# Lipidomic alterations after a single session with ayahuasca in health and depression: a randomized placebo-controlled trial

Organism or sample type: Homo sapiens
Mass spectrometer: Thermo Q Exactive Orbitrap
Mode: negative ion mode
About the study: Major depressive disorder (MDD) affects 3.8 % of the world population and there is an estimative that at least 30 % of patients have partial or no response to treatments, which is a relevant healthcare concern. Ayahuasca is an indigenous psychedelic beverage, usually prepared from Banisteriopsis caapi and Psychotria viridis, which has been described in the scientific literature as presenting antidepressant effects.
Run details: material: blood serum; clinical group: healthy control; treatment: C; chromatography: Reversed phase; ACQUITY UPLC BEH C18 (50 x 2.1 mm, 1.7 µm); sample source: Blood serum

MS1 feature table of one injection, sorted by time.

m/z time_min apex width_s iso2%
216.9887 3.45 1.8e5 8 -
365.8886 3.45 1.6e5 89 -
201.0179 3.45 1.6e5 10 -
188.0105 3.45 1.5e5 9 -
157.0355 3.45 1.4e5 17 -
523.0205 3.45 1.0e5 17 -
178.9782 3.45 9.8e4 31 -
478.9844 3.45 8.7e4 3 -
301.0019 3.45 7.4e4 12 -
315.9354 3.45 7.1e4 5 -
255.9486 3.46 4.2e5 21 -
269.0131 3.46 2.5e5 23 -
176.9808 3.46 1.9e5 25 -
222.9764 3.46 1.2e5 32 -
457.9983 3.46 1.2e5 15 -
568.9478 3.46 9.8e4 20 -
253.1443 3.46 7.7e4 9 -
216.9156 3.47 1.7e5 15 -
336.8937 3.47 1.4e5 87 -
501.0262 3.47 1.2e5 12 -
491.2455 3.47 7.4e4 10 -
447.0346 3.47 7.4e4 4 -
142.9097 3.47 6.9e4 10 -
287.9115 3.48 4.0e5 129 -
224.9928 3.48 1.7e5 35 -
547.8626 3.48 1.0e5 81 -
257.1029 3.48 8.6e4 19 -
518.0058 3.48 8.4e4 20 -
366.0329 3.48 7.1e4 9 -
346.8786 3.49 4.4e5 167 -
373.8975 3.49 3.1e5 96 -
302.9990 3.49 1.5e5 35 -
412.8739 3.49 1.5e5 58 -
490.8731 3.49 1.2e5 38 -
194.9280 3.49 1.1e5 49 -
328.9589 3.51 3.0e5 205 -
348.8755 3.51 2.6e5 109 -
238.9958 3.51 1.1e5 14 -
443.0150 3.51 7.2e4 13 -
376.9437 3.51 6.9e4 7 -
412.9501 3.52 1.2e5 46 -
157.9941 3.52 7.0e4 20 -
209.9341 3.53 2.3e5 161 -
478.9847 3.53 7.8e4 10 -
319.9959 3.53 7.5e4 9 -
361.2594 3.54 8.4e4 7 -
188.9719 3.54 8.0e4 39 -
285.0333 3.54 6.9e4 22 -
274.8795 3.55 7.7e4 26 -
217.0861 3.57 1.7e5 12 -
289.9086 3.57 1.6e5 122 -
414.8726 3.57 8.2e4 80 -
257.1395 3.57 8.1e4 49 -
424.8560 3.58 1.4e5 34 -
287.0446 3.59 7.2e4 13 -
216.9179 3.60 1.8e5 31 -
236.9531 3.60 1.5e5 104 -
206.9804 3.60 1.2e5 25 -
171.0200 3.60 9.9e4 89 -
290.9059 3.62 1.1e5 76 -
141.0627 3.62 1.1e5 4 -
367.8856 3.62 9.2e4 45 -
169.0170 3.62 8.3e4 28 -
127.8973 3.62 7.1e4 44 -
125.9001 3.63 2.0e5 10 -
190.8946 3.63 1.7e5 119 -
305.2487 3.65 3.5e5 7 -
444.8635 3.65 1.0e5 29 -
313.1653 3.65 8.6e4 59 -
173.0455 3.65 7.4e4 19 -
254.9067 3.65 7.3e4 22 -
225.1134 3.66 7.1e4 22 -
268.9014 3.68 2.7e5 191 -
364.9282 3.68 1.2e5 81 -
256.9580 3.68 8.5e4 11 -
141.0114 3.69 2.3e5 11 -
378.0580 3.70 7.2e4 7 -
451.8751 3.71 1.2e5 56 -
141.0114 3.73 2.4e5 31 -
229.1442 3.73 7.0e4 13 -
543.2977 3.74 2.8e5 5 -
189.9796 3.74 7.1e4 6 -
188.8976 3.75 2.3e5 207 -
401.2179 3.75 9.0e4 20 -
237.9504 3.77 1.3e5 34 -
256.9194 3.78 1.6e5 137 -
125.9001 3.80 1.4e5 17 -
165.0193 3.80 7.4e4 17 -
225.7957 3.80 7.4e4 42 -
153.0921 3.80 7.0e4 10 -
146.9598 3.81 1.4e5 81 -
347.8782 3.81 1.2e5 40 -
256.9580 3.81 8.2e4 64 -
140.9722 3.82 1.3e5 30 -
316.9248 3.82 1.1e5 10 -
435.8609 3.82 9.6e4 67 -
327.1807 3.82 7.8e4 22 -
415.2335 3.82 7.5e4 7 -
146.9183 3.82 6.9e4 16 -
146.9719 3.83 1.3e5 9 -
259.1187 3.83 7.7e4 26 -
221.8003 3.85 1.1e5 25 -
393.9043 3.87 1.9e5 33 -
123.0564 3.91 7.0e4 45 -
157.9941 3.92 9.5e4 32 -
359.2077 3.92 7.0e4 8 -
127.0764 3.93 6.9e4 28 -
157.0505 3.94 8.7e4 56 -
295.9202 3.96 2.2e5 115 -
495.2249 3.96 1.2e5 7 -
419.2394 3.96 1.1e5 5 -
429.1978 3.96 1.1e5 7 -
393.2676 3.96 1.0e5 6 -
127.9965 3.96 7.0e4 26 -
397.2445 3.97 1.2e5 7 -
146.9721 3.97 1.2e5 16 -
571.2110 3.97 8.6e4 4 -
188.9718 3.97 7.6e4 7 -
200.9451 3.98 1.4e5 62 -
169.0170 3.98 9.0e4 25 -
156.9514 3.98 7.8e4 40 -
423.2603 3.98 7.4e4 7 -
255.2218 3.99 1.8e5 6 -
146.9611 3.99 1.1e5 39 -
243.1601 3.99 8.2e4 26 -
433.9551 4.01 1.6e5 22 -
470.8279 4.01 8.5e4 8 -
294.9425 4.01 7.5e4 40 -
113.0245 4.01 7.5e4 11 -
406.9360 4.02 9.2e4 36 -
426.8529 4.02 7.9e4 9 -
512.8384 4.03 1.1e5 54 -
375.1660 4.03 9.1e4 83 -
345.1554 4.03 7.3e4 20 -
452.8733 4.03 7.1e4 30 -
147.0132 4.03 6.9e4 69 -
444.2617 4.04 1.0e5 11 -
469.8853 4.05 2.8e5 115 -
217.0873 4.05 1.3e5 23 -
316.9250 4.05 9.4e4 13 -
428.9151 4.05 8.4e4 22 -
173.0454 4.05 8.2e4 11 -
392.8928 4.05 8.1e4 23 -
468.8366 4.08 8.1e4 7 -
125.9001 4.09 1.4e5 17 -
117.0558 4.10 8.9e4 96 -
331.1763 4.10 8.1e4 14 -
376.8913 4.10 7.9e4 52 -
165.0556 4.10 7.0e4 8 -
367.8858 4.11 7.5e4 18 -
175.0975 4.13 7.7e4 66 -
278.0006 4.14 2.9e5 206 -
494.8279 4.14 9.2e4 31 -
356.9772 4.16 1.0e5 59 -
332.8838 4.16 8.4e4 82 -
301.1657 4.16 7.1e4 15 -
259.1188 4.18 8.4e4 46 -
111.0200 4.19 6.9e4 34 -
168.0302 4.20 9.9e4 92 -
141.0116 4.21 2.6e5 21 -
141.0244 4.21 1.2e5 23 -
472.9168 4.22 7.1e4 12 -
216.9189 4.24 1.3e5 29 -
125.9002 4.24 1.3e5 5 -
146.9719 4.25 1.3e5 8 -
140.9726 4.25 1.3e5 12 -
257.1031 4.25 9.9e4 68 -
122.0248 4.25 8.0e4 9 -
125.8998 4.29 1.2e5 15 -
572.8047 4.29 1.0e5 19 -
112.0016 4.29 7.4e4 42 -
318.0367 4.31 1.0e5 15 -
358.9516 4.31 9.9e4 7 -
157.0505 4.31 9.4e4 58 -
222.9764 4.31 8.3e4 16 -
127.0764 4.31 7.5e4 10 -
345.1554 4.31 7.2e4 5 -
225.7957 4.31 7.1e4 20 -
436.8581 4.31 7.1e4 11 -
470.2864 4.32 1.3e5 6 -
229.1079 4.33 7.8e4 27 -
343.0369 4.33 7.2e4 18 -
213.1134 4.33 7.0e4 16 -
307.9931 4.35 3.0e5 117 -
216.9887 4.35 1.2e5 6 -
188.9717 4.35 7.5e4 18 -
385.9704 4.36 1.8e5 86 -
381.0323 4.37 1.1e5 11 -
331.2643 4.38 2.9e5 6 -
223.7983 4.38 1.3e5 65 -
452.2782 4.38 1.0e5 8 -
227.1290 4.38 8.6e4 73 -
219.9992 4.38 7.9e4 10 -
253.1446 4.38 7.8e4 9 -
567.2246 4.38 7.8e4 13 -
125.9001 4.40 1.2e5 28 -
157.0355 4.40 7.2e4 43 -
243.1600 4.40 7.0e4 12 -
687.5421 4.41 3.9e5 4 -
521.2394 4.41 2.1e5 8 -
